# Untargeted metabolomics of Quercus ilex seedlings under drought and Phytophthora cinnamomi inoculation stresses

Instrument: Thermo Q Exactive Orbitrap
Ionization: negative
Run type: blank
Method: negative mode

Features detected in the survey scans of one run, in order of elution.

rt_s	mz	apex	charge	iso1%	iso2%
604	113.153	2.4e5	-	-	-
604	593.161	1.8e5	-	-	-
605	333.135	1.6e5	-	-	-
605	91.004	2.8e6	-	-	-
605	198.932	1.1e6	-	-	-
605	271.228	1.9e5	-	-	-
605	572.851	1.5e5	-	-	-
606	131.944	1.8e6	-	-	-
606	613.280	1.6e6	1	38	9
606	419.301	1.0e6	1	27	-
606	243.196	1.6e5	-	-	-
606	446.855	1.5e5	-	-	-
607	747.374	3.0e5	1	46	-
607	311.201	2.8e5	-	-	-
607	313.238	1.6e5	-	-	-
607	277.144	2.1e5	-	-	-
607	144.923	3.5e6	-	-	-
607	295.227	2.7e5	-	-	-
608	113.153	1.9e5	-	-	-
608	113.011	1.7e5	-	-	-
608	353.176	1.1e6	1	29	-
609	91.004	3.3e6	-	-	-
609	396.890	7.6e5	-	-	-
609	112.419	1.3e6	-	-	-
609	113.556	1.3e6	-	-	-
609	113.153	2.0e5	-	-	-
610	343.082	1.8e5	-	-	-
610	113.558	4.9e5	-	-	-
610	271.228	2.1e5	-	-	-
611	131.944	1.7e6	-	-	-
611	297.243	5.3e5	1	16	-
611	112.981	2.8e6	1	4	-
611	308.916	2.7e5	-	-	-
612	416.338	1.8e5	-	-	-
612	132.923	7.1e5	-	-	-
612	118.927	4.7e5	-	-	-
612	257.919	1.6e5	-	-	-
612	333.135	2.7e6	1	14	4
612	113.556	1.3e6	-	-	-
612	112.419	1.3e6	-	-	-
